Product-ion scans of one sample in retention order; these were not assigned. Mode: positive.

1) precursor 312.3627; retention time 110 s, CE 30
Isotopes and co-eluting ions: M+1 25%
 Product m/z    Abundance
     113.060            9
     129.172            8
     192.854           11
     312.363          100

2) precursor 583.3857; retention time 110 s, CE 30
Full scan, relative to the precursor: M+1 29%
 Product m/z    Abundance
      59.061           17
     107.934           16
     161.835           16
     204.883           17
     219.175          100
     248.072           17
     379.941           19
     579.459           19

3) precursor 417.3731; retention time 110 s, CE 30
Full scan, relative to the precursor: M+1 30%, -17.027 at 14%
 Product m/z    Abundance
      84.087           20
     146.914           20
     153.930           21
     266.139           24
     268.159           21
     339.227           24
     417.372          100

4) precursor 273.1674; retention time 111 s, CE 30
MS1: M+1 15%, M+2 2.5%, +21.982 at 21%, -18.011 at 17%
 Product m/z    Abundance
      91.553           39
     111.773            8
     142.350            8
     192.655            9
     196.170            7
     273.167          100

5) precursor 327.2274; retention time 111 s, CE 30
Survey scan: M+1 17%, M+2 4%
 Product m/z    Abundance
      76.906           11
      96.944           11
      98.985          100
     155.960           12
     327.229           22

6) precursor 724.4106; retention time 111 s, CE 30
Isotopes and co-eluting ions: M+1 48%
 Product m/z    Abundance
      88.113          100

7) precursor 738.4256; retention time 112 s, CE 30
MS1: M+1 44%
 Product m/z    Abundance
      60.082            5
     102.128          100

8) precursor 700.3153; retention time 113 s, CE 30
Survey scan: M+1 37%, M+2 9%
 Product m/z    Abundance
     136.888            4
     315.165            4
     584.254            5
     659.288          100
     696.516            5

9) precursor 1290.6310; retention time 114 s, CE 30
 Product m/z    Abundance
      99.890           71
     137.864           76
     161.993           80
     206.975           77
     297.925           79
     300.107           82
     389.706           86
     435.001           80
     441.350          100
     994.722          100

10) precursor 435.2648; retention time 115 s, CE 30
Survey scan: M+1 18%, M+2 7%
 Product m/z    Abundance
      59.061          100
      64.063           11
     172.115           19
     197.209           14
     366.653           15

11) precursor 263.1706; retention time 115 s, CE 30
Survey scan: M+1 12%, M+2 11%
 Product m/z    Abundance
      57.047            6
      64.918            7
      93.961            8
     101.009           14
     119.019          100
     137.030           29
     161.066           91
     179.077           54
     223.859            9

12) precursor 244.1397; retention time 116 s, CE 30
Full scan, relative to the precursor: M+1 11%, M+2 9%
 Product m/z    Abundance
      83.934            4
     101.009           24
     119.019           95
     124.025            5
     137.030           31
     142.035           72
     159.844            5
     160.046           19
     161.066          100
     179.077           62
     184.083            7
     203.114            6

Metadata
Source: Homo sapiens
Instrument: Thermo Q Exactive Orbitrap
Run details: material: whole blood; method: reversed-phase C18, positive mode; extract: methanol; clinical group: healthy control; chromatography: Reversed phase; Phenomenex Kinetex C18 (30 x 2.1mm,1.7um); sample source: Whole blood
Project: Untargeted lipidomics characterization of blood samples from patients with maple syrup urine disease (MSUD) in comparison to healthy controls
